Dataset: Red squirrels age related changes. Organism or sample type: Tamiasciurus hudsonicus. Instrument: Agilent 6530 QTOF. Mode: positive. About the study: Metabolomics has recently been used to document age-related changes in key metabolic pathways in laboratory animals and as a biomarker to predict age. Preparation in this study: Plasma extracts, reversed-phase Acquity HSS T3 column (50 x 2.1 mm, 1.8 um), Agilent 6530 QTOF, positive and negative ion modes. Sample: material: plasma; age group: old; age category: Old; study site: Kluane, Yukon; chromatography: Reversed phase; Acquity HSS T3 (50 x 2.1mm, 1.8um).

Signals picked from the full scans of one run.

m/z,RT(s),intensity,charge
564.359,648,4.0e3,1
547.334,648,3.3e3,1
296.154,648,2.9e3,2
233.081,648,7.1e3,1
285.096,650,5.8e3,1
179.105,650,4.7e3,1
171.148,650,4.3e3,1
337.128,652,6.7e3,-
315.145,652,6.0e3,-
297.135,652,2.8e3,-
247.096,653,4.9e3,1
143.960,654,3.8e3,-
185.117,657,1.1e4,1
189.112,657,8.5e3,-
134.547,658,5.0e3,-
206.139,658,4.8e3,1
284.060,658,3.1e3,-
125.096,658,5.4e3,-
227.062,658,4.5e3,1
284.057,658,3.0e3,-
222.113,659,3.1e3,-
251.126,668,8.2e3,1
224.105,668,3.3e3,-
218.139,669,4.1e3,1
201.112,669,8.9e3,1
288.193,672,3.0e3,-
252.631,672,4.6e3,-
169.120,674,2.9e3,1
151.051,674,3.8e3,-
209.094,675,1.3e4,1
237.111,675,3.4e3,-
227.126,677,1.5e4,1
155.107,677,7.0e3,-
195.099,677,9.2e3,1
230.095,678,2.8e3,-
163.039,679,1.0e4,-
613.340,679,4.8e3,1
318.169,680,3.8e3,-
302.197,680,3.8e3,1
126.977,682,6.2e3,-
195.103,682,3.9e3,-
456.217,686,1.6e4,1
213.111,686,4.6e3,-
229.142,690,6.6e3,-
281.185,693,6.9e3,1
258.207,694,9.7e3,1
197.115,695,5.5e3,1
157.123,695,3.7e3,-
139.112,695,3.9e3,-
200.128,699,1.7e4,1
222.110,699,1.0e4,-
205.085,704,2.9e3,-
267.128,704,2.8e3,-
211.097,704,5.4e3,-
340.179,708,3.9e3,2
184.992,710,3.8e3,-
190.087,711,3.3e3,-
281.138,711,3.2e3,1
191.085,712,9.5e3,-
213.068,712,6.1e3,-
490.764,715,2.9e3,1
300.217,715,2.8e3,-
183.100,716,5.8e3,-
548.315,716,4.7e3,1
143.107,716,3.1e3,-
184.992,720,4.3e3,-
258.207,721,1.2e4,1
273.654,723,1.2e4,2
361.140,723,4.8e3,1
207.100,726,4.2e3,-
227.127,727,5.5e3,-
149.003,727,3.1e3,-
195.102,727,2.8e3,-
300.218,730,1.1e4,1
247.131,734,5.1e3,1
362.194,734,3.1e3,2
209.116,737,5.6e3,-
151.076,737,8.9e3,1
184.993,739,3.9e3,-
249.113,739,5.1e3,1
213.111,740,4.5e3,-
183.101,740,3.3e3,1
223.096,740,6.8e3,-
197.116,743,4.7e3,-
319.118,747,5.2e3,-
237.112,747,4.0e3,-
188.163,747,3.7e3,1
216.159,747,2.9e3,-
195.100,748,1.2e4,1
155.107,748,8.1e3,1
238.141,748,4.3e3,-
198.149,748,3.6e3,-
520.249,753,3.2e3,-
142.967,755,3.8e3,-
97.969,757,5.4e3,-
169.122,761,3.3e3,-
225.114,767,3.9e3,-
199.131,768,4.9e3,-
227.126,769,3.2e3,-
175.112,771,5.5e3,1
215.105,772,1.8e4,1
118.552,777,1.2e4,-
157.122,778,1.5e4,1
139.065,778,3.2e3,1
221.116,779,2.9e3,1
283.154,779,3.2e3,-
139.111,780,3.6e3,-
219.098,781,5.1e3,-
197.116,781,6.0e3,-
219.101,781,5.0e3,-
211.130,786,1.1e4,-
143.960,788,5.1e3,-
292.191,791,1.5e4,1
211.124,791,7.2e3,-
98.984,791,3.0e3,-
225.112,791,1.1e4,1
233.093,791,5.8e3,-
185.118,791,5.3e3,1
314.234,792,9.5e3,-
155.047,792,2.8e3,-
283.200,794,8.0e3,1
331.203,796,4.2e3,1
247.131,796,8.1e3,1
155.107,799,4.8e3,-
177.089,800,5.2e3,-
237.114,801,4.3e3,-
214.144,803,4.0e3,-
399.164,804,3.9e3,-
253.108,805,1.1e4,1
115.039,805,3.6e3,-
236.128,806,1.0e4,1
258.111,807,5.9e3,1
195.103,809,4.2e3,-
184.991,809,4.6e3,-
190.127,809,3.0e3,-
331.171,814,4.1e3,-
267.157,815,6.9e3,1
361.202,816,9.4e3,1
273.655,820,3.9e3,2
195.100,821,1.8e4,1
197.115,821,7.6e3,1
113.096,821,4.9e3,-
173.116,821,3.3e3,-
155.107,821,3.5e3,-
214.089,822,9.9e3,-
297.168,822,3.0e3,-
236.072,822,1.2e4,-
223.131,822,9.0e3,1
183.138,822,3.3e3,1
235.028,824,8.9e3,-
396.089,824,6.6e3,-
246.022,824,2.0e4,-
339.091,824,1.8e4,1
151.076,824,1.7e4,1
380.117,824,1.5e4,1
277.041,824,1.3e4,1
190.563,824,8.8e3,2
276.055,824,6.9e3,-
189.023,824,6.9e3,1
139.019,824,6.4e3,-
489.160,824,4.2e3,1
395.083,824,3.8e3,-
354.055,824,3.6e3,-
165.090,824,3.2e3,-
97.989,825,1.0e4,-
357.129,825,7.2e3,1
136.043,825,7.1e3,-
287.048,825,6.8e3,1
253.067,825,5.1e3,-
289.052,825,4.6e3,-
355.062,825,4.4e3,1
271.077,825,3.6e3,-
248.052,825,3.1e3,-
281.138,825,3.0e3,1
227.067,825,3.0e3,-
386.083,825,2.9e3,1
209.116,826,1.5e4,1
187.133,826,6.6e3,-
247.025,826,3.1e3,-
253.141,826,3.1e3,-
265.142,826,2.8e3,1
227.127,827,3.9e3,-
180.102,827,3.6e3,-
169.122,828,6.8e3,1
242.145,829,3.7e3,-
113.964,834,2.9e3,-
203.128,835,5.0e3,1
185.118,836,1.2e4,1
297.169,843,3.9e3,-
299.183,844,6.7e3,1
223.130,844,5.2e3,-
330.140,844,3.1e3,-
143.962,848,4.9e3,-
214.145,849,6.0e3,1
214.144,849,5.8e3,1
236.126,849,3.5e3,-
564.311,850,4.6e3,1
233.116,851,3.3e3,-
194.081,853,2.9e3,-
221.117,853,3.7e3,-
295.153,855,7.8e3,1
243.157,856,4.1e3,-
267.157,856,7.2e3,-
121.099,858,7.1e3,-
171.138,858,6.3e3,1
95.086,858,4.3e3,1
107.029,858,3.7e3,-
241.142,860,1.8e4,1
209.117,860,1.1e4,-
155.108,860,5.7e3,1
187.133,860,5.0e3,-
230.175,861,4.9e3,-
252.158,862,5.8e3,-
231.144,862,3.3e3,-
248.168,863,1.3e4,-
163.112,867,1.2e4,1
462.267,869,3.3e3,1
143.960,877,6.0e3,-
379.211,877,3.4e3,-
253.142,879,6.2e3,-
268.188,879,4.8e3,-
214.180,880,4.8e3,-
236.163,880,2.9e3,-
263.126,882,8.3e3,-
223.132,882,4.9e3,-
297.170,882,3.2e3,-
261.111,883,1.2e4,1
172.977,885,1.3e4,-
358.259,887,6.7e3,1
245.080,889,6.7e3,1
191.164,889,4.0e3,-
59.050,889,2.8e3,-
241.142,889,8.1e3,1
149.019,889,4.9e3,-
213.147,890,1.7e4,-
570.341,890,9.2e3,1
74.097,890,3.4e3,-
405.252,891,1.1e4,1
238.178,891,4.6e3,-
216.196,891,4.5e3,-
119.051,891,3.8e3,-
383.270,891,2.9e3,-
291.159,894,4.2e3,1
221.117,895,4.2e3,-
184.990,898,5.3e3,-
185.119,898,5.1e3,-
217.144,898,4.0e3,1
227.127,900,3.0e3,-
570.340,905,8.5e3,-
363.227,907,3.4e3,1
295.154,909,6.5e3,1
245.080,910,1.6e4,1
177.056,910,5.9e3,-
263.070,912,3.5e3,-
375.216,912,2.9e3,-
347.187,913,5.5e3,1
135.056,913,2.8e3,-
230.097,913,7.0e3,-
548.316,913,5.7e3,1
231.158,913,3.1e3,-
213.148,914,1.7e4,1
301.216,914,4.6e3,-
315.113,914,3.1e3,-
155.571,914,5.9e3,2
267.158,915,5.9e3,1
143.961,915,5.7e3,-
265.143,915,3.8e3,-
327.179,916,5.6e3,-
255.157,917,1.5e4,1
223.132,917,3.8e3,-
369.156,920,4.7e3,1
362.252,921,2.8e3,-
209.117,924,3.7e3,-
180.136,926,1.5e4,1
289.146,930,2.8e3,-
293.140,931,3.2e3,-
271.155,931,3.1e3,-
168.983,932,2.9e3,1
250.142,934,5.6e3,-
228.160,934,3.7e3,-
267.158,935,2.9e3,-
347.223,937,5.9e3,1
143.960,937,6.4e3,-
369.206,937,2.8e3,1
329.251,938,2.8e3,-
149.004,938,3.2e3,-
239.128,941,5.1e3,-
265.174,943,5.0e3,-
201.092,943,2.9e3,-
297.169,943,3.2e3,-
255.157,944,1.3e4,-
258.115,944,3.0e3,-
377.244,946,4.6e3,1
186.985,947,2.9e3,1
262.662,948,6.4e3,2
252.158,949,7.1e3,-
230.176,949,4.1e3,-
321.171,949,2.8e3,-
295.154,954,5.0e3,-
359.198,955,1.7e4,1
272.187,956,6.7e3,-
274.185,956,9.8e3,-
142.966,956,5.2e3,-
437.220,958,3.2e3,1
477.212,958,2.9e3,1
205.121,959,2.9e3,-
245.115,963,5.5e3,1
223.134,964,7.1e3,-
209.118,964,6.5e3,-
225.148,965,4.6e3,-
255.160,967,4.8e3,-
207.137,967,5.7e3,1
325.164,968,6.7e3,1
253.145,968,4.4e3,1
403.210,969,1.1e4,1
381.228,969,7.7e3,1
363.217,969,4.6e3,1
237.147,970,7.3e3,1
311.184,970,1.9e4,1
405.222,970,3.2e3,1
143.991,971,3.0e3,-
279.158,972,6.7e3,1
274.187,973,3.3e3,-
348.276,977,4.0e3,1
245.116,977,3.9e3,-
282.205,979,1.9e4,1
250.178,979,1.1e4,-
249.148,979,3.7e3,-
183.081,980,2.8e3,1
183.077,980,2.9e3,-
139.966,982,3.5e3,-
551.250,983,6.4e3,1
375.218,983,4.2e3,1
573.232,984,7.4e3,1
777.694,984,3.6e3,1
295.153,984,3.3e3,-
126.978,985,9.1e3,-
143.960,987,7.0e3,-
97.970,987,6.2e3,-
301.217,988,1.7e4,1
230.097,988,1.4e4,1
530.307,988,9.4e3,1
291.159,988,6.8e3,-
590.311,988,4.2e3,1
281.211,990,1.8e4,1
248.101,990,4.4e3,2
249.182,990,3.7e3,-
479.226,991,1.5e4,1
457.245,991,6.5e3,1
451.230,991,4.9e3,1
297.167,992,3.2e3,-
211.132,992,3.6e3,1
171.138,994,3.1e3,-
299.163,994,1.4e4,1
193.122,995,3.5e3,-
404.208,998,7.9e3,-
387.182,998,1.5e4,1
290.211,999,8.3e3,-
405.216,999,2.9e3,-
330.264,999,2.8e3,-
223.166,1001,8.6e3,-
241.144,1001,6.4e3,-
289.177,1001,3.3e3,-
158.009,1002,3.4e3,-
195.138,1004,1.2e4,1
227.165,1004,9.5e3,1
235.132,1004,8.2e3,1
213.149,1004,4.4e3,1
167.076,1004,2.8e3,-
253.144,1004,3.4e3,-
263.128,1005,8.1e3,-
271.090,1006,3.2e3,1
194.118,1006,1.1e4,-
277.144,1006,4.6e3,-
255.160,1007,3.5e3,-
584.357,1008,3.8e3,1
223.166,1008,1.5e4,-
201.185,1008,6.9e3,-
552.329,1009,3.5e3,1
183.174,1009,3.6e3,-
297.169,1010,3.0e3,1
207.138,1010,2.8e3,-
143.994,1011,3.4e3,-
279.159,1012,3.9e3,-
186.985,1013,2.9e3,-
680.003,1013,2.9e3,3
235.135,1014,3.7e3,-
257.115,1014,3.2e3,-
228.104,1016,3.7e3,-
206.122,1016,7.5e3,-
183.174,1016,3.7e3,1
185.102,1017,4.1e3,2
285.183,1017,2.9e3,-
263.201,1017,2.8e3,-
295.226,1018,6.7e3,1
552.329,1018,3.6e3,1
195.136,1018,3.0e3,-
348.274,1018,2.8e3,-
369.201,1018,2.8e3,-
317.212,1018,2.8e3,-
